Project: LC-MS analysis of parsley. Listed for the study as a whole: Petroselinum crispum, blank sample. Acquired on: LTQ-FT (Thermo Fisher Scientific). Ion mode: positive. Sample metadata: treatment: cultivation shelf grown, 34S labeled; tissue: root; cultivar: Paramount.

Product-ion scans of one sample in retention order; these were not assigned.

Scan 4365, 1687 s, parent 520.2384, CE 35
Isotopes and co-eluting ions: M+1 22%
166.0067 100
295.1384 2
298.1610 5
373.1662 1
391.1783 1
501.4002 2
502.3572 2
503.2452 2
509.0565 2

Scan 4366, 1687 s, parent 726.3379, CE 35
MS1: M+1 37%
334.8958 35
370.4156 30
414.9010 42
510.3873 100
594.0043 70
607.5139 36
622.4288 29
651.5213 69
655.1568 37
664.3727 29
689.2653 48
707.2470 77
708.2944 47
709.0919 41

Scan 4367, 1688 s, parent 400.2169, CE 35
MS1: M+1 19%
133.0734 3
219.9519 4
258.7977 6
270.1250 3
295.0393 27
297.3134 3
354.3368 9
354.9466 3
356.3334 5
364.2528 4
380.1633 3
382.1992 100
383.1220 6
391.8137 3

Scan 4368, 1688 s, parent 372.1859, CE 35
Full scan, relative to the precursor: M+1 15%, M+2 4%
115.1212 9
222.9235 14
223.8870 7
226.1205 8
255.0086 7
287.0046 8
294.8890 100
296.0660 29
306.9650 10
327.3491 10
345.2969 14
354.2755 53
354.9873 63
355.8219 35

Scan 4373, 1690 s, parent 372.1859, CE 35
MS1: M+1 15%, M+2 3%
114.9822 8
132.8769 2
150.0617 2
162.9448 3
193.0042 6
222.8376 29
240.0529 3
241.0932 2
257.9603 2
258.7378 29
294.3506 16
294.9972 100
353.8516 6
354.7708 61

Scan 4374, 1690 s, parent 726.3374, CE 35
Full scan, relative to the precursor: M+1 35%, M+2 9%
401.1265 20
445.1927 28
473.4998 24
486.2762 17
504.4448 26
523.0143 100
542.1710 15
548.9850 41
551.3461 23
564.4200 14
636.1005 17
660.5140 53
701.4393 21
708.3726 46

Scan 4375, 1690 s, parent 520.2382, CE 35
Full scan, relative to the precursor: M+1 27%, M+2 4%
166.0335 100
295.1259 1
298.1532 7
502.2252 2
503.3649 2
508.4659 1

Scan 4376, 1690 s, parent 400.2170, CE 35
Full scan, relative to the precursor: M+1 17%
115.0686 5
175.1841 4
178.1752 4
192.9215 5
222.8359 4
241.1416 3
258.2672 9
258.9314 11
277.0985 6
294.9818 40
336.1676 7
354.4357 6
364.7945 5
382.3117 100

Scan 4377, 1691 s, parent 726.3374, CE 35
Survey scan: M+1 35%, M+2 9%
295.2070 29
369.6937 23
372.4600 22
409.2609 22
476.1771 22
482.2952 29
498.5150 21
524.6500 14
549.2477 20
565.1891 22
651.3718 20
663.3104 18
714.3394 100
718.0461 23

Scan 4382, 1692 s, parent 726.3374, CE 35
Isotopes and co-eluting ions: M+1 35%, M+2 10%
307.3430 43
401.3297 23
519.2618 72
532.1675 39
547.3748 33
561.2634 70
564.2744 100
576.0107 56
594.4141 21
635.3776 35
652.2868 37
687.6860 72
690.5729 34
708.5388 43

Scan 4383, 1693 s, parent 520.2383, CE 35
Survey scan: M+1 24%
166.0004 100
298.0373 6
502.5590 1

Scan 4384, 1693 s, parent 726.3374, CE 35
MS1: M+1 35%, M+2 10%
230.9551 37
341.0900 40
373.1921 35
395.3736 45
498.4075 29
505.3547 46
524.2906 70
565.1433 64
594.6376 31
633.5628 49
636.0504 50
651.6420 100
665.8604 39
709.0150 40

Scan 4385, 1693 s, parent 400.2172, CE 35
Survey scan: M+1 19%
175.0969 2
193.0891 4
222.7472 8
257.8545 4
258.8933 13
295.0233 35
347.4221 4
348.7621 3
351.2886 2
354.3350 6
355.9252 2
379.9222 5
382.3072 100
390.7332 7

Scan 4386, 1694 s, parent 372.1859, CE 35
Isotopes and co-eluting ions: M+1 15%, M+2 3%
149.9601 7
163.0515 5
192.7766 4
210.2585 6
222.8889 15
243.0432 6
258.7698 19
294.9753 100
296.0395 23
297.2408 4
345.2496 4
355.3279 15
356.0429 8
363.9706 7

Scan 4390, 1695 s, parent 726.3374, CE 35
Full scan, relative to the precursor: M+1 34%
295.2113 28
310.0969 11
416.3241 21
498.4664 56
504.3781 12
549.3267 86
553.5423 25
562.0726 31
565.3375 13
595.3914 29
653.4821 18
684.5528 24
689.6091 100
697.3394 22

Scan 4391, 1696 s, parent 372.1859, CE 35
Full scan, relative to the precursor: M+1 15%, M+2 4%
210.1072 3
222.7809 32
223.9171 3
239.9915 3
258.8874 29
268.9836 3
294.2931 18
294.9960 83
295.9684 3
297.1277 3
314.9868 5
353.8459 5
354.7468 100
363.2433 4

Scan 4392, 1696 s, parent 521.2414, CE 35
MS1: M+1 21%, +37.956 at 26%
166.0230 100
167.0868 38
298.1251 3
299.1142 3
381.8091 2
388.1188 1
403.2636 1
446.3445 3
456.1359 3
503.2934 6
512.9313 1

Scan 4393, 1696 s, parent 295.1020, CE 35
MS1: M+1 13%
97.0002 40
114.9789 95
119.9818 6
126.9580 9
133.0066 50
145.0104 47
169.0334 9
174.9254 11
204.9328 7
222.8528 9
241.0074 46
259.1405 100
276.3411 15
277.1549 74

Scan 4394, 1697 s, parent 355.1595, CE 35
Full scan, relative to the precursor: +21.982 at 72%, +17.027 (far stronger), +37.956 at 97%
166.0883 13
182.1803 9
190.0203 95
211.8826 14
216.0177 9
236.9286 12
266.0082 9
293.3163 9
296.2481 10
309.1970 14
310.3810 10
311.1233 12
336.9579 100
338.2775 15

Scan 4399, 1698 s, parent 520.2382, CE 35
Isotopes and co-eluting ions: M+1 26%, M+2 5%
165.9891 100
167.0335 39
207.9759 1
295.1167 2
297.9069 4
299.2021 4
388.9471 1
391.1378 2
403.1714 2
484.6782 3
493.5852 2
503.0674 4
509.0370 2
512.0068 2

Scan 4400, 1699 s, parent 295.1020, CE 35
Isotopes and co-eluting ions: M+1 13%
97.0401 42
114.8887 82
127.0362 8
132.9177 41
144.9465 43
147.9848 9
169.1023 11
174.9394 18
217.0544 9
241.0681 44
249.2080 12
258.9920 100
276.3283 10
277.1152 85

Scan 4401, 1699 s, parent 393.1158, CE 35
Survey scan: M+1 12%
149.0263 13
150.0260 6
261.0785 46
269.1113 100
270.1569 75
275.0645 58
278.9562 4
280.0250 7
335.0751 4
347.2958 4
357.2047 6
374.2705 11
375.1429 21
384.3533 5

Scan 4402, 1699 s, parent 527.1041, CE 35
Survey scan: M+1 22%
351.0400 9
375.3392 1
393.2362 1
409.0679 100
508.1710 1
509.2664 2

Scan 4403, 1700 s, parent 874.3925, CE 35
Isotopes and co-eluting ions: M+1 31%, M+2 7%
442.2162 25
478.4302 29
511.2290 73
527.3690 33
560.3575 26
630.5096 37
657.3771 24
684.6898 100
694.5663 35
697.7850 15
698.8040 68
828.0081 26

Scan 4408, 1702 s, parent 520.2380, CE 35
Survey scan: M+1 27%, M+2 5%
166.0471 100
167.0974 41
296.2308 1
298.0742 3
299.3362 4
383.9725 1
387.3473 1
403.2906 4
417.9706 2
439.9429 2
502.8154 5
503.5853 2
504.3818 1
508.7309 2

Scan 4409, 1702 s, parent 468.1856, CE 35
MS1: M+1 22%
166.0111 100
449.5063 3
450.2553 2

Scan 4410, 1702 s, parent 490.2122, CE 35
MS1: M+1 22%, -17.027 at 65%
162.9436 4
293.0289 12
295.9393 7
296.7581 15
310.2620 9
311.0096 9
320.8407 26
339.1447 31
343.2371 24
372.1722 4
454.2485 4
471.3876 8
472.1942 17
472.9280 100

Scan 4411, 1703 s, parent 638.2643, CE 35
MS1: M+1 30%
293.1531 82
296.3060 25
321.1774 44
338.9659 57
405.4960 22
461.9652 43
472.8032 100
476.5469 24
504.3056 20
505.9564 25
553.9618 23
605.8475 22
619.1682 24
620.2281 21

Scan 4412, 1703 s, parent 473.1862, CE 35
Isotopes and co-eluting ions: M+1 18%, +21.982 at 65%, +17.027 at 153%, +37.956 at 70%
135.9488 27
258.2393 24
310.9503 41
322.1655 20
325.2733 27
326.1433 25
333.0037 41
355.2091 51
397.2182 51
398.1584 31
429.2138 100
437.1271 23
454.3380 57
455.3531 68

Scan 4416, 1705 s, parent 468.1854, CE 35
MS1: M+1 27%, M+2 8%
166.0288 100
450.3044 2

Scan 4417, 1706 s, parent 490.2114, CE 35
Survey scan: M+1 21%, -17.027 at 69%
162.9451 9
166.1230 7
292.6829 6
293.3314 6
296.3659 8
310.9817 5
320.9308 22
338.3841 8
338.9936 26
343.2287 22
361.1673 5
419.0293 3
471.4577 11
472.7965 100

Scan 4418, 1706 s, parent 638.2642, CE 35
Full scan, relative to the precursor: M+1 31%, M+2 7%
293.2307 29
296.9162 16
320.8856 88
339.0250 100
426.4268 9
462.4110 11
472.6828 50
504.0502 30
506.1516 8
542.8134 10
595.2264 12
610.1760 13
619.4661 23
620.5579 21

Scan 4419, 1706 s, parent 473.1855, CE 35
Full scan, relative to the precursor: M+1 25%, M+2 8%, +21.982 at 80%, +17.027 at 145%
136.0828 25
182.1328 36
258.0727 28
308.2316 20
311.1594 99
320.0463 19
322.2598 28
338.3250 30
343.9933 47
355.2327 100
360.1812 17
429.2298 77
454.3450 40
455.3640 35

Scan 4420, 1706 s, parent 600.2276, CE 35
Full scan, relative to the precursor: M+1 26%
237.1487 25
298.1821 100
435.0792 30
438.2756 42
463.0381 26
468.3610 29
470.2156 25
481.3973 25
483.8369 34
547.9700 36
553.1403 28
581.0696 41
582.3160 60
586.4254 37

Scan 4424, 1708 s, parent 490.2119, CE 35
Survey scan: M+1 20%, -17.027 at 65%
162.9715 4
166.1024 5
181.1325 4
293.2038 7
295.9611 3
296.8328 13
311.0484 4
321.0040 14
338.9339 35
343.1861 15
415.1834 3
454.3914 3
471.5185 5
472.7166 100

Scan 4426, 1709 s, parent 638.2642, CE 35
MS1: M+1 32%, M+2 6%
293.1431 37
296.2167 10
320.8244 100
338.9252 98
462.2919 19
472.9932 19
505.1300 17
519.9645 16
531.2026 15
554.2705 11
564.4528 10
576.6907 10
593.2971 11
620.3701 29

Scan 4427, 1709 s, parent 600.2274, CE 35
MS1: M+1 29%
246.9363 68
297.9794 91
435.2130 44
437.0388 100
460.3788 30
471.1719 60
481.0930 83
519.2797 39
522.9717 25
534.1746 64
535.2870 25
556.9446 32
564.5410 96
581.8510 89

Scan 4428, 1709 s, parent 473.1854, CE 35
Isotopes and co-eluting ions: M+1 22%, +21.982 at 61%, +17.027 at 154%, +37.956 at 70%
135.0475 8
182.0616 27
188.1547 7
308.0909 10
311.2058 100
338.0273 10
344.2926 11
355.0988 55
373.1704 9
398.1789 9
407.3052 9
429.2745 14
437.2632 13
455.2190 24

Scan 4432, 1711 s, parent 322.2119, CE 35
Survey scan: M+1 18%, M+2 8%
177.1232 1
234.1419 48
251.1287 44
305.2198 100

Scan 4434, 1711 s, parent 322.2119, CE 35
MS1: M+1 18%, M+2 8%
177.1376 1
234.1542 47
235.1796 15
251.1481 41
252.1417 13
305.2215 100
306.2111 43

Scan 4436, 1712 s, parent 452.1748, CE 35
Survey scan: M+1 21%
165.1315 20
219.1040 18
237.1204 100
247.9834 8
249.1380 8
258.7145 10
267.0818 43
273.0870 29
294.9469 14
302.8745 36
312.0526 20
408.2689 8
433.2398 12
434.2560 13

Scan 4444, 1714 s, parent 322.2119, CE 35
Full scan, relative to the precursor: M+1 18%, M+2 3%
177.1057 1
234.1186 48
251.1041 41
305.2247 100

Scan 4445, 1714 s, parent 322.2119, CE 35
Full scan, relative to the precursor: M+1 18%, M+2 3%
177.1014 1
234.1775 46
235.1681 17
251.1805 41
252.1883 16
305.2543 100
306.2249 45

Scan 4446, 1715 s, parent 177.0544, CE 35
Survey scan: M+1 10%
144.9735 100

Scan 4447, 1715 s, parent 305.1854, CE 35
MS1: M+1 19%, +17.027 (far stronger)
129.1265 2
155.1186 4
177.0865 3
234.1136 100
287.1421 1

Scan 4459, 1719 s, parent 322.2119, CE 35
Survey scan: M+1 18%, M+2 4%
155.1037 1
177.0215 2
234.1396 48
248.2172 2
251.1413 35
305.2345 100

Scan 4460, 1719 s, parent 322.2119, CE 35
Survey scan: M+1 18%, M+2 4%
155.1897 2
177.0427 3
234.2104 47
235.2044 12
248.2152 4
251.1658 38
252.1557 11
305.2098 100
306.2185 38

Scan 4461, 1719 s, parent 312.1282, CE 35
104.9856 3
127.0152 1
182.0739 1
183.1199 1
231.0372 20
249.1181 7
259.1337 5
266.0591 2
276.8719 100
294.0928 2

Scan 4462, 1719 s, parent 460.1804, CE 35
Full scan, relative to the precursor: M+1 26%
166.1220 100
441.4707 1
442.2502 2
451.0742 1

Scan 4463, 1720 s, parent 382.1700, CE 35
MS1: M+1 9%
202.1214 3
220.1035 100
363.2848 2
364.3221 3

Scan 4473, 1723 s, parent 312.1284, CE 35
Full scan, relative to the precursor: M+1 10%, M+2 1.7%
104.9368 2
126.9487 2
230.9728 24
249.1621 6
259.0193 6
266.0509 2
276.8799 100

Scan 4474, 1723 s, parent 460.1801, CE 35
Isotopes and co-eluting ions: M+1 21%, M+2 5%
166.0888 100
441.1500 1

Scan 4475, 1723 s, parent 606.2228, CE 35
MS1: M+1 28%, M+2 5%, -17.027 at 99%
374.8885 16
392.9008 26
405.6947 11
410.7330 100
458.3000 16
459.2587 19
473.5043 96
474.2990 16
477.0100 33
544.4993 33
575.2157 13
587.6013 49
588.5831 62
591.4653 31

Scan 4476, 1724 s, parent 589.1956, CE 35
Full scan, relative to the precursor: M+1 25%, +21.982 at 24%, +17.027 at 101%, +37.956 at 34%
348.9839 20
360.2523 14
374.3478 13
404.8492 14
423.1884 10
426.8402 24
442.3721 39
459.8083 13
502.0491 15
544.3282 19
566.7901 17
570.7601 23
571.4463 100
573.7745 19

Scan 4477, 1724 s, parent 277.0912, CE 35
123.0496 7
126.9713 30
175.0591 8
176.9721 14
179.0533 12
219.8044 7
231.0685 100
235.2249 92
240.9861 6
253.2134 6
259.1880 67
260.2788 15
263.1953 8
268.0671 8

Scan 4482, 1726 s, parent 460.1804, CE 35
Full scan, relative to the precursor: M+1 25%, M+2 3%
166.0944 100

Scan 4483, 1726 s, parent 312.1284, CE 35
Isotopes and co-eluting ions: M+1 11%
105.0372 3
126.9498 2
182.1632 1
183.2239 1
231.0017 24
249.1360 8
259.0331 6
266.0482 2
276.8951 100

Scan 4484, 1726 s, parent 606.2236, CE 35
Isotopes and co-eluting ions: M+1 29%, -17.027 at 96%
312.1383 36
402.4002 17
410.8926 35
430.3776 14
441.3304 20
456.1253 14
473.3686 100
474.3485 31
531.3901 17
549.3572 14
554.5150 32
587.3845 20
588.2031 40
596.8197 21

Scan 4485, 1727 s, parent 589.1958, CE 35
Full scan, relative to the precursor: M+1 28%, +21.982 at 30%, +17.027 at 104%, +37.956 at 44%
165.9434 16
246.2187 19
247.0951 21
341.3502 20
342.1063 21
376.7886 17
413.1117 26
427.1702 20
489.0374 24
524.2496 21
527.3804 15
543.1117 49
570.7090 75
571.5245 100

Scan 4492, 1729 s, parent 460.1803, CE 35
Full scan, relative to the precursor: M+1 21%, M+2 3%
166.0259 100
167.1117 15
313.3189 2
314.1525 2
442.3434 2
443.1367 2

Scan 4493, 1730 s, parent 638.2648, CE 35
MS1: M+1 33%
293.0666 33
320.8989 100
338.1547 19
339.0011 80
462.1760 27
468.3200 15
491.5955 15
504.1918 50
509.4969 30
557.4161 18
615.8759 15
619.5090 15
626.8860 20
629.6639 20

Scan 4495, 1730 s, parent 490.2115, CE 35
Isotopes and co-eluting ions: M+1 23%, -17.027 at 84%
162.9376 7
166.0154 8
180.9110 15
293.2128 5
296.2645 13
310.2441 35
320.9654 26
325.0355 5
338.8672 49
343.2094 12
361.1601 14
455.0923 5
472.1642 54
472.9123 100

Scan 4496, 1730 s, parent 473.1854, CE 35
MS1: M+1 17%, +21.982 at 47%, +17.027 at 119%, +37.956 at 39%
136.0237 29
182.1100 29
258.1030 18
276.1025 17
294.0887 16
308.1688 22
311.0930 100
319.8506 19
326.2533 23
338.1265 36
344.2911 17
429.2859 60
454.3944 25
455.2188 52

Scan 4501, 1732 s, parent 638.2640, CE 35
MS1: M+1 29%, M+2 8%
284.8507 11
293.1003 48
303.2158 12
320.8461 81
338.9598 100
451.3136 11
462.0148 12
472.7776 57
473.4704 13
503.8849 19
601.0555 10
611.6254 11
619.3100 13
627.1768 15

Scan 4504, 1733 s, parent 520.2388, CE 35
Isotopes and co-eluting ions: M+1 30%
166.0672 100
167.1791 2
298.2841 5
355.2117 2
373.3610 2
388.0362 2
417.1572 1
433.9128 1
491.3803 1
493.0903 2
501.1728 3
502.3602 9
503.1736 1
510.6746 1

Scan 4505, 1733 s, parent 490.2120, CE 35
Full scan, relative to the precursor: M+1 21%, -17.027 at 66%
166.1068 12
180.8850 8
293.1785 5
310.1114 19
320.9780 20
338.8869 24
343.3029 16
361.2793 9
415.2872 6
454.5492 9
471.8381 17
472.8295 100
481.8421 4
482.4593 4

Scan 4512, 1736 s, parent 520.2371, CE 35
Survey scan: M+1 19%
166.0283 100
167.0725 1
298.1662 8
335.0576 1
355.2197 4
373.1058 3
388.1313 3
389.3029 2
401.4643 1
502.4398 6
503.1880 2

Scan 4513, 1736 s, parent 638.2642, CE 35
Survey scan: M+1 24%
293.1172 38
320.8978 71
338.9600 100
462.2604 22
473.2039 21
475.1348 7
486.0485 11
491.3597 10
504.0330 10
509.3779 12
520.4197 16
602.5728 6
619.6487 8
620.4001 15

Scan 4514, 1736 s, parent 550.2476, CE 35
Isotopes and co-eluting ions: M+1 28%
166.0086 100
223.1970 4
253.0048 26
282.1144 2
295.2932 4
298.1036 15
385.1175 9
399.1652 6
417.1348 6
418.1465 4
421.2628 2
460.2639 4
531.1862 2
532.1873 4

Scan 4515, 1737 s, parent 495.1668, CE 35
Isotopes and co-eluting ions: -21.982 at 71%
319.1834 100

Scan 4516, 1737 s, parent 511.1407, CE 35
335.1289 100
381.1782 2
393.2067 2
492.5637 1

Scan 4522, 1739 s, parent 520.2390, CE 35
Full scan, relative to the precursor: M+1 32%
166.0835 100
167.0233 3
172.8818 2
298.1108 5
337.2261 2
355.2772 10
373.1358 3
387.3513 2
388.8701 2
390.1801 4
459.4609 2
474.2564 3
501.4911 6
502.3770 7

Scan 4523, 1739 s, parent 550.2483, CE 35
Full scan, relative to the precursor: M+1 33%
165.9759 100
208.1863 3
222.9513 8
253.1769 9
258.9214 5
298.1886 17
385.1559 16
402.9883 3
417.8652 8
506.3458 3
519.4422 3
531.7482 9
532.4195 4
541.1761 3

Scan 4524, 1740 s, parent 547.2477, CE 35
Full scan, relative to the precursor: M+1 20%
220.0815 48
363.1052 4
371.2543 4
381.9557 100
393.1119 2
399.2361 5
400.6613 2
414.9529 5
427.6873 2
464.4706 3
474.2680 2
480.9236 4
482.7950 6
529.3692 6

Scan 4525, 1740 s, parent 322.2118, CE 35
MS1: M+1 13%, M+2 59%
129.1356 2
146.1730 2
155.1861 5
177.0866 8
192.0954 3
234.0913 44
236.2057 1
248.1535 16
251.1729 27
265.1607 5
305.2480 100

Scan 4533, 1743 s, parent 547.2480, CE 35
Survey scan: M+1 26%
166.1302 8
218.8665 4
220.1663 59
370.7791 7
382.1824 100
384.3442 4
385.4379 9
399.1381 19
414.9371 21
435.9041 5
480.8735 4
483.2640 6
529.6937 5
538.3675 6

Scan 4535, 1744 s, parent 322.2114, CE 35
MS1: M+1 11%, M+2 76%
129.0932 1
155.0499 5
177.0911 8
192.0441 4
218.1980 1
234.1333 44
236.1070 3
248.2499 14
251.1476 27
265.2353 4
304.3806 13
305.2334 100

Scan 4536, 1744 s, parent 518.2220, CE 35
166.0242 100
172.9668 2
190.9530 3
281.0367 6
299.0068 6
317.0880 4
335.1681 9
352.9193 3
388.2722 8
389.2925 6
464.0007 2
480.2149 2
500.5858 4
501.5349 2

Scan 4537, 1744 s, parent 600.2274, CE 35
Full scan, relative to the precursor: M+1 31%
298.1209 29
309.0360 12
332.1068 10
338.2642 22
430.3286 52
435.1157 42
438.3027 49
444.4429 15
467.3397 22
470.1895 16
471.1198 20
485.0391 100
495.2632 45
582.3189 42

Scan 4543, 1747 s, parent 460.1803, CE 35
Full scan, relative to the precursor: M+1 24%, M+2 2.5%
166.0067 100

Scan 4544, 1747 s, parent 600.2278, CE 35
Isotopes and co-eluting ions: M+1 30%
298.2542 64
395.6783 28
430.1970 29
437.2537 52
438.2885 35
460.3320 30
467.5251 49
470.9001 46
485.0370 34
495.3593 30
556.5307 36
581.4746 30
582.4356 100
592.0402 32

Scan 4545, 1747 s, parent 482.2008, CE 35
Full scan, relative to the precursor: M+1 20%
166.0957 100
305.0433 1
390.2179 1
436.1862 2
438.3429 3
446.0370 1
463.2956 4
464.2444 8

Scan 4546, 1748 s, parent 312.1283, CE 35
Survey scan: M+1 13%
104.9407 3
127.0092 2
180.1647 2
231.1049 18
248.8844 11
259.0128 5
266.1326 3
276.9447 100
294.2129 3

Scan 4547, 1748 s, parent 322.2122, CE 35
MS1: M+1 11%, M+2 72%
111.9855 1
129.1732 3
146.1803 5
155.1179 11
157.0895 1
172.1587 2
177.0037 15
192.0717 2
234.1180 37
248.1351 34
251.1208 11
265.1777 8
304.2622 13
305.2430 100

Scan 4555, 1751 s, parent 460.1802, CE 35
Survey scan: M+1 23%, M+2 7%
166.1102 100
424.0680 1
441.2393 2
442.0999 2

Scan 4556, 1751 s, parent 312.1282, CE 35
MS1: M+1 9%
104.9112 3
127.0604 1
231.0268 25
249.0475 8
259.0636 5
266.1486 2
276.9141 100
294.2591 2

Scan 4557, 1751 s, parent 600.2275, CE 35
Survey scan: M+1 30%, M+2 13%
233.1124 40
305.2380 66
310.2609 31
384.3712 100
421.3173 37
468.1597 37
484.3358 52
485.2301 35
507.9929 32
537.3146 51
565.2994 43
581.5607 41
582.3804 69
583.5578 38

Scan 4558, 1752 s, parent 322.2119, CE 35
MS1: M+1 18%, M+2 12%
112.0233 3
146.1758 7
155.0872 16
177.0336 21
178.0653 3
234.1105 37
235.1704 9
248.1673 42
249.1581 13
251.1789 5
265.1855 11
266.1706 3
305.2814 100
306.2653 34

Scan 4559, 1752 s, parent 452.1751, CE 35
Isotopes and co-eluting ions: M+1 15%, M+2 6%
165.0553 26
219.0137 21
237.1203 100
248.9522 18
258.7150 17
267.1202 57
272.3337 11
273.0122 41
294.7175 25
302.9279 49
305.2380 15
320.1306 11
407.3007 11
434.3230 18

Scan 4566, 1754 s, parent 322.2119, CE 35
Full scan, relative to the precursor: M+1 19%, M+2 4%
112.0867 3
146.1267 7
155.1308 15
157.1990 2
177.0529 20
178.0790 3
234.1592 36
235.1716 7
248.1722 42
249.1727 9
251.1992 4
265.1983 10
305.2764 100
306.2600 25

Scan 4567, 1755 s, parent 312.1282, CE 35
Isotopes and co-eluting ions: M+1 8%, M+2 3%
104.9315 3
126.9202 2
183.1381 2
230.9670 27
248.2283 2
249.0622 11
259.1150 7
266.0549 2
276.2941 12
277.0168 100
294.1161 1
